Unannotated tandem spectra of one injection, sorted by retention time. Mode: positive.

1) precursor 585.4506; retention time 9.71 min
#Peak m/z	I(rel)
158.9607	5.38
176.0629	7.43
216.9234	5.83
265.2707	4.83
529.3904	14.26
582.5673	5.49
583.4172	5.55
583.4668	6.88
583.6088	5.05
585.4520	100.00

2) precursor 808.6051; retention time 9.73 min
#Peak m/z	I(rel)
131.0059	6.05
226.9493	13.10
327.2189	10.08
486.2687	7.11
672.4567	9.69
672.5228	11.70
672.6279	100.00
673.5555	12.99
673.6301	59.28
674.6306	14.72

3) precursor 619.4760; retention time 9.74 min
#Peak m/z	I(rel)
216.9225	26.37
218.9179	23.65
226.9491	26.37
315.2218	54.59
327.2316	28.37
415.9779	22.92
477.9851	24.21
540.0080	100.00
558.0135	32.67
617.5036	83.69

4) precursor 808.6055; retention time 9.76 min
#Peak m/z	I(rel)
148.0009	5.46
216.9250	16.25
218.9193	4.59
226.9530	6.11
270.9761	6.11
323.1963	7.81
672.6232	100.00
673.6215	33.11
674.4261	5.51
674.6271	10.33

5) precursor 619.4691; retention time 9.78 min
#Peak m/z	I(rel)
216.9173	21.42
327.2304	24.63
339.2251	100.00
476.0031	23.33
477.9837	35.57
540.0004	58.89
553.4210	24.93
616.5610	22.01
617.4475	28.86
617.5117	60.94

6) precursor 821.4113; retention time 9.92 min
#Peak m/z	I(rel)
153.1480	3.07
157.0844	8.08
226.9379	4.73
542.2588	4.95
543.2358	3.90
588.5285	4.53
685.4367	100.00
686.4375	40.60
687.4369	10.39
703.4573	2.85

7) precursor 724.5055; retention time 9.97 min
#Peak m/z	I(rel)
588.3212	1.03
588.5310	82.13
589.3860	1.81
589.5306	32.47
590.5358	7.62
685.2227	2.10
685.4343	100.00
686.2623	1.56
686.4357	33.40
687.4373	4.35

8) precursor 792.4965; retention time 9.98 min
#Peak m/z	I(rel)
158.9298	10.39
158.9638	100.00
159.9691	3.84
216.9240	2.85
226.9517	83.01
513.3954	3.05
588.5334	36.94
589.4786	7.71
589.5364	19.41
590.5276	4.49

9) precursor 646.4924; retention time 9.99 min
#Peak m/z	I(rel)
139.0394	6.27
264.2690	20.64
325.2034	5.71
363.2314	13.22
588.4356	8.08
588.5331	100.00
589.4626	5.80
589.5328	46.36
590.5242	9.75
643.5460	6.42

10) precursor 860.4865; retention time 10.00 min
#Peak m/z	I(rel)
158.9644	38.65
198.1255	7.57
199.1279	2.23
226.9510	100.00
227.9473	2.51
294.9055	1.43
294.9387	7.34
588.5275	13.49
589.5346	5.10
590.5283	1.58

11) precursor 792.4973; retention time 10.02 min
#Peak m/z	I(rel)
107.0873	5.37
158.9646	100.00
226.9507	85.40
344.2497	5.44
395.1243	6.43
588.5358	41.46
589.4833	8.83
589.5468	14.90
590.5511	7.70
641.5052	6.14

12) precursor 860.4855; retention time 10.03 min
#Peak m/z	I(rel)
158.9622	36.21
199.1300	4.73
226.9514	100.00
227.9569	9.97
270.9737	4.43
294.9299	6.71
588.4750	5.25
588.5369	14.18
589.5374	8.94
857.6512	3.61

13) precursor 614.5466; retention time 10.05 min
#Peak m/z	I(rel)
216.9217	5.82
226.9342	3.49
236.2379	8.61
264.2693	23.19
283.2636	3.87
284.2706	5.41
313.2700	3.35
333.2405	3.64
337.2627	3.75
614.5462	100.00

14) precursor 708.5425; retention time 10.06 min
#Peak m/z	I(rel)
495.2740	3.30
639.5168	3.36
640.3873	3.14
640.5623	100.00
641.3815	5.62
641.5167	48.90
641.5641	54.59
642.5121	16.32
643.4861	4.39
705.5420	4.14

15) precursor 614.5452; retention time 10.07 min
#Peak m/z	I(rel)
216.9249	7.92
221.0797	4.57
226.9528	4.79
262.2563	7.26
264.2651	33.45
282.2715	10.50
283.2593	5.82
284.2679	9.65
285.2751	4.75
614.5485	100.00

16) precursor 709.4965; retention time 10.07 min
#Peak m/z	I(rel)
337.2402	4.14
339.1931	4.54
359.2453	4.58
607.3680	4.21
640.3845	4.40
640.5574	100.00
641.5147	53.17
642.5181	21.58
643.5099	10.43
706.5523	5.12

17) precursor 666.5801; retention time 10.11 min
#Peak m/z	I(rel)
135.0044	8.68
158.9625	7.67
200.9476	7.61
209.1231	6.75
270.9718	10.56
311.2915	56.49
312.2552	6.43
312.2992	14.26
601.4059	8.58
666.5800	100.00

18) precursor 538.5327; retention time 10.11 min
#Peak m/z	I(rel)
95.0846	5.78
134.9997	6.17
200.9523	27.34
209.0931	6.64
226.9591	5.78
235.1607	6.25
264.2691	28.91
264.9758	6.02
282.2775	15.55
538.5327	100.00

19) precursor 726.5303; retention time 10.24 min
#Peak m/z	I(rel)
226.9539	19.74
588.5388	14.72
590.5495	76.07
591.4433	10.93
591.5511	25.66
660.5902	14.07
685.3438	14.32
685.4348	100.00
686.4364	48.05
687.4413	10.68

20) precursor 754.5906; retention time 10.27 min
#Peak m/z	I(rel)
325.2131	24.52
403.2582	18.58
683.5041	9.35
684.5206	11.81
684.5563	9.71
686.3979	10.73
686.6102	100.00
687.6047	48.93
688.5733	13.90
688.6198	14.62

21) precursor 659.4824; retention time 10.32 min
#Peak m/z	I(rel)
158.9649	5.27
291.1854	14.47
292.2148	4.90
293.2099	5.36
301.2192	4.75
591.4945	100.00
592.4919	24.55
593.4951	5.91
593.5326	5.27
656.6046	4.72

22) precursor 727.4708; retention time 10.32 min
#Peak m/z	I(rel)
158.9652	9.89
591.4003	13.50
591.4958	100.00
592.4985	51.51
593.5213	9.25
661.5525	8.83
685.3873	22.64
685.4423	39.87
686.4251	13.82
725.5923	13.18

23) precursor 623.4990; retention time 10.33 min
#Peak m/z	I(rel)
158.9622	49.22
216.9230	39.32
226.9551	51.08
264.2635	23.03
303.2295	29.57
343.2577	100.00
393.9593	28.57
415.9574	25.71
477.9925	35.79
539.9890	34.97

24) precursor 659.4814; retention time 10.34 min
#Peak m/z	I(rel)
226.9474	5.84
291.1891	10.85
301.2001	5.80
590.5376	6.60
591.4382	33.72
591.4932	100.00
592.4979	47.41
593.5108	11.83
656.5868	6.80
657.5495	6.91

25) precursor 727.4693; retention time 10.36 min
#Peak m/z	I(rel)
158.9663	10.31
591.4990	100.00
592.4959	38.92
593.4979	14.69
656.5660	9.92
685.3864	20.42
685.4321	42.14
686.4334	26.42
724.5530	9.53
725.5695	12.63

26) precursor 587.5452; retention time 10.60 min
#Peak m/z	I(rel)
135.0045	3.21
587.5455	100.00

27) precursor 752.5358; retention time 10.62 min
#Peak m/z	I(rel)
158.9610	1.33
616.3829	1.63
616.5603	100.00
617.3556	1.16
617.4075	1.57
617.5641	38.94
618.5665	10.79
619.5608	3.15
686.6385	1.79

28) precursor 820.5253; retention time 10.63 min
#Peak m/z	I(rel)
158.9635	100.00
225.0984	4.61
226.9490	63.23
227.9509	3.74
426.6898	2.58
616.4736	6.23
616.5574	33.37
617.5648	22.58
618.5623	7.13
817.6573	3.20

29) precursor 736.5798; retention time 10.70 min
#Peak m/z	I(rel)
668.5936	100.00
669.3693	1.03
669.5970	58.59
670.5991	13.93
671.6036	2.26

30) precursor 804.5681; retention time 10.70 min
#Peak m/z	I(rel)
524.2401	2.92
525.2057	1.09
526.2585	1.33
668.5938	100.00
669.4590	2.25
669.5985	46.48
670.5146	1.69
670.6008	10.89
671.5406	1.16
671.5970	1.81

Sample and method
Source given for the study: animalia
Acquired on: maXis
Preparation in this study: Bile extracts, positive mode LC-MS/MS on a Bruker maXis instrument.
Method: positive mode LC-MS/MS, maXis
Material: bile
Dataset: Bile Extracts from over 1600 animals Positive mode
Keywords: Bile Acids, Animals, Bile Salts
